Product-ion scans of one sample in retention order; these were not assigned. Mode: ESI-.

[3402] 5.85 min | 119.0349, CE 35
Ion m/z,RA
59.0134,100

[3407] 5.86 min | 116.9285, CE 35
Ion m/z,RA
59.0134,5
99.9253,100
116.9280,59

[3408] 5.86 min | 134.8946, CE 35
Ion m/z,RA
97.9308,1
99.9253,66
134.8940,100

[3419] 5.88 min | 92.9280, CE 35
Ion m/z,RA
59.0134,100
60.0169,6
64.0064,5
65.0141,15
65.9983,3
92.9275,55

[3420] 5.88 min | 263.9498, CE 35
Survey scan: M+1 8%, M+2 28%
Ion m/z,RA
49.9555,6
53.9219,5
54.9799,6
59.0134,100
61.9880,9
119.9071,20
143.8648,6
148.8631,6
161.9173,27
237.7486,6

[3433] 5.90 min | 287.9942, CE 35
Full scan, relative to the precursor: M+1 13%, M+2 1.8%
Ion m/z,RA
59.0134,100
96.9596,2
143.9515,3

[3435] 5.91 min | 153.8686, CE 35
Ion m/z,RA
41.0141,10
41.9981,29
59.0136,8
63.0125,6
87.9998,8
97.0280,8
111.0308,13
118.8993,17
153.8679,100

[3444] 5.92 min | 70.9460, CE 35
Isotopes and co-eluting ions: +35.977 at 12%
Ion m/z,RA
44.8318,94
46.1814,100
55.5493,100
63.2705,94

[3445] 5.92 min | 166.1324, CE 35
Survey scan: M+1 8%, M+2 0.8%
Ion m/z,RA
41.0029,5
41.9981,3
68.0878,2
68.9953,2
82.0425,2
90.8744,2
107.0796,2
122.1420,6
124.1213,100
166.1318,11

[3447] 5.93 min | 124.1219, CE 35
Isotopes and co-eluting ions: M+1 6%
Ion m/z,RA
41.9982,6
54.0136,4
66.0346,11
76.0458,5
94.0296,10
97.8680,5
124.1213,100

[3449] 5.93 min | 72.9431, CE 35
Ion m/z,RA
49.1331,73
54.0462,67
54.7511,70
56.6891,76
58.0164,85
59.7202,100
61.0027,79
63.8029,77
64.3437,84

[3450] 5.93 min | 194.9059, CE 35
Ion m/z,RA
41.9513,23
49.9603,18
53.9059,21
59.0134,100
68.9955,39
76.9697,37
83.9249,24
116.9279,54
177.9027,25
194.9054,60

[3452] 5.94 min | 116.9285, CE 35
Ion m/z,RA
59.0134,11
71.0499,3
99.9253,100
116.9280,55

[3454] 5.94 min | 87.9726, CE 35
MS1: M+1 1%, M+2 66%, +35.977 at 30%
Ion m/z,RA
40.4995,54
41.9981,100
44.9977,65
48.2175,60
50.7284,97
52.7295,61
65.0880,64
65.7557,64
70.1676,66
83.7129,66

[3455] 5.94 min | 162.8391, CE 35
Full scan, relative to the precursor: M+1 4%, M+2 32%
Ion m/z,RA
41.9909,14
59.0136,34
74.9628,14
88.9234,14
118.9921,44
119.0862,23
128.8619,18
129.1698,14
139.8896,16
162.8385,100

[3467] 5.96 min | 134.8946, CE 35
Ion m/z,RA
97.9309,2
99.9253,74
134.8940,100

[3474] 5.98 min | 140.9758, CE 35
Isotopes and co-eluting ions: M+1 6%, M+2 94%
Ion m/z,RA
59.0134,100
70.9457,6

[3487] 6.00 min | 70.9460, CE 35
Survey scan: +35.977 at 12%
Ion m/z,RA
43.0909,73
43.7736,70
50.7286,100
52.1732,83
54.7476,81
55.5999,69
56.5631,71
56.6625,71
59.2342,73
64.0022,81

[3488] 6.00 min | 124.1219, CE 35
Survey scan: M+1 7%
Ion m/z,RA
41.9981,12
66.0346,22
94.0292,17
124.1213,100

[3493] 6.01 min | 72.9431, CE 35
Ion m/z,RA
46.2040,94
46.2210,98
47.7350,100
48.8099,97
59.3998,94
62.5580,89
71.2092,92

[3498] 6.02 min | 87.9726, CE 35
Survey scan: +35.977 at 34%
Ion m/z,RA
41.9981,100
44.0138,57

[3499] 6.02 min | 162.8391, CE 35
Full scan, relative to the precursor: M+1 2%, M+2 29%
Ion m/z,RA
62.9779,33
64.0107,32
74.0678,28
89.1046,34
118.9920,80
119.0861,33
162.8384,100

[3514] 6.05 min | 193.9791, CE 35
Ion m/z,RA
45.8609,6
50.7275,10
56.2920,7
70.9457,100
71.3587,7
79.4557,8
93.1299,6
142.1827,7
150.4437,8
178.2980,11

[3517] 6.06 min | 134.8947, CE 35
Ion m/z,RA
75.0083,1
99.9252,55
134.8940,100

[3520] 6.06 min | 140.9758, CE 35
Ion m/z,RA
49.5607,3
51.5344,3
53.5138,3
59.0134,100
67.4799,3
70.9456,16
87.6899,3
114.5424,4
118.9682,4
137.2104,3

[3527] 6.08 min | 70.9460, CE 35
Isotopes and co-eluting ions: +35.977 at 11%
Ion m/z,RA
40.2127,81
41.0029,100
42.2990,96
45.4194,83
46.7418,77
47.6541,81
50.0541,74
52.8467,84
53.9384,75
56.3127,81

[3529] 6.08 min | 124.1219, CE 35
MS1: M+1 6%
Ion m/z,RA
66.0345,17
70.0799,11
77.0216,11
88.9902,11
95.0859,11
124.1213,100

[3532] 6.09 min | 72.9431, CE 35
Ion m/z,RA
42.0367,81
46.2286,84
48.2351,90
50.7276,87
55.3942,93
55.5949,81
56.8841,91
63.6057,90
66.7816,90
69.1281,100

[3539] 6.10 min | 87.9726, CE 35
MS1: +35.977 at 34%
Ion m/z,RA
40.0401,44
40.9210,44
41.9482,59
41.9982,100
44.0139,53
57.0198,45
81.8850,42

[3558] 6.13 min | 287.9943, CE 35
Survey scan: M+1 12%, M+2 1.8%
Ion m/z,RA
59.0134,100
143.9514,3
185.9618,2
203.9724,2

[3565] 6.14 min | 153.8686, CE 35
Ion m/z,RA
41.0141,5
41.9981,15
68.9955,5
83.0249,3
111.0307,5
118.8992,14
149.9178,4
153.8680,100

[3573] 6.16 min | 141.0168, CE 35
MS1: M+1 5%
Ion m/z,RA
59.0134,100

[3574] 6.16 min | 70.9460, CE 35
Ion m/z,RA
41.0029,100
45.7094,64
46.6074,74
50.7280,97
58.5639,67
61.5164,64
63.6048,70
66.3404,82
67.2883,69
67.3974,75

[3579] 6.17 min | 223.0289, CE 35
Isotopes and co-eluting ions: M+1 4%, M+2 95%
Ion m/z,RA
48.9500,3
49.9617,3
59.0134,100
70.9457,60

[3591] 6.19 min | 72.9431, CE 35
Ion m/z,RA
48.5477,94
50.0963,97
53.4361,86
60.6450,100

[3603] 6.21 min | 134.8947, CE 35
Ion m/z,RA
99.9253,77
134.8941,100

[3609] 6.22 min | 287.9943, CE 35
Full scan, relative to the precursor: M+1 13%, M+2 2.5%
Ion m/z,RA
59.0134,100
143.9514,4

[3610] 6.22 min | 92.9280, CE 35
Ion m/z,RA
59.0134,100
60.0168,7
64.0064,3
65.0142,5
65.9982,2
92.9275,35

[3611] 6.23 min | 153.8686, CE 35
Ion m/z,RA
41.0141,4
41.9981,19
72.0197,3
88.0001,4
89.1002,3
97.0279,8
111.0309,4
116.0089,4
118.8991,12
153.8680,100

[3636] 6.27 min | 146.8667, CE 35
Ion m/z,RA
41.9981,2
59.0134,13
61.9879,100
146.8660,12

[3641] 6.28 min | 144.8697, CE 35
Ion m/z,RA
41.9981,47
59.0135,36
73.0113,25
83.0137,26
83.0498,38
99.0810,26
100.0222,26
100.9332,22
101.0603,36
144.8691,100

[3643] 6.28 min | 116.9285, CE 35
Ion m/z,RA
59.0134,3
73.0291,2
99.9253,100
116.9280,58

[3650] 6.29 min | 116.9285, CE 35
Ion m/z,RA
43.0185,4
59.0134,44
71.0499,3
73.0292,3
100.9254,100

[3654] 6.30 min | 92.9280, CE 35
Ion m/z,RA
59.0134,100
60.0169,5
64.0064,4
65.0141,8
65.9982,3
92.9275,44

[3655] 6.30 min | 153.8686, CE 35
Ion m/z,RA
41.0141,5
41.9981,38
68.9956,3
84.0199,6
88.0001,4
88.0708,2
97.0276,7
111.0306,6
118.8991,12
153.8680,100

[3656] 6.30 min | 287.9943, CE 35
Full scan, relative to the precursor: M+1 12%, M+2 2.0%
Ion m/z,RA
59.0134,100
143.9513,3
203.9722,2

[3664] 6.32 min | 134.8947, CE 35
Ion m/z,RA
99.9253,68
134.8941,100

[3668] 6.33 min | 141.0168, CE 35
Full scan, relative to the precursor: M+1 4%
Ion m/z,RA
59.0134,100

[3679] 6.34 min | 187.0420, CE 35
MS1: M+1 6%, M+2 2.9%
Ion m/z,RA
42.9993,45
71.0135,9
89.0240,2
115.0202,100
187.0412,21

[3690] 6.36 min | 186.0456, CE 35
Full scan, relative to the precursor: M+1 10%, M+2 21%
Ion m/z,RA
42.0029,42
42.9993,2
71.0134,10
89.0240,2
114.0238,100
115.0201,3
186.0448,19

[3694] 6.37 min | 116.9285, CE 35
Ion m/z,RA
43.0185,3
59.0134,3
73.0291,2
99.9253,100
116.9280,59

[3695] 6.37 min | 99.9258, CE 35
Ion m/z,RA
59.0134,100
99.9253,9

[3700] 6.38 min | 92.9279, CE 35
Ion m/z,RA
45.0228,3
59.0134,100
60.0169,5
64.0065,3
65.0142,5
92.9275,36

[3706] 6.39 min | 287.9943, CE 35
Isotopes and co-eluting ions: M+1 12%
Ion m/z,RA
59.0134,100
143.9513,3
227.9724,2

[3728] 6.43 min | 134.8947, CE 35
Ion m/z,RA
99.9253,62
134.8940,100

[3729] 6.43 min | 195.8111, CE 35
Ion m/z,RA
59.0134,5
61.9879,10
68.9954,3
88.0147,3
112.0149,2
113.0210,3
114.0272,2
158.8461,2
160.8415,100
195.8104,12

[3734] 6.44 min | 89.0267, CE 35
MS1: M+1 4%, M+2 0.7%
Ion m/z,RA
41.0029,29
43.0185,100
71.0135,2
89.0240,52

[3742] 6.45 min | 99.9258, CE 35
Ion m/z,RA
59.0134,100
99.9253,2

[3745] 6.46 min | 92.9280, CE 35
Ion m/z,RA
59.0134,100
60.0168,8
64.0063,3
65.0142,4
92.9275,18

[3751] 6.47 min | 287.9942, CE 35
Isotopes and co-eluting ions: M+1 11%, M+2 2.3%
Ion m/z,RA
59.0134,100
143.9514,4

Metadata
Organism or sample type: Homo sapiens
MS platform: Thermo Orbitrap Fusion Lumos Tribrid
Material: bone marrow serum
Treatment: CD19 CAR T cell therapy
Method: HILIC negative
Time: day 28 after CAR T infusion
Clinical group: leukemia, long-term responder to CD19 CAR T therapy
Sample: outcome: Long-term responders
Title: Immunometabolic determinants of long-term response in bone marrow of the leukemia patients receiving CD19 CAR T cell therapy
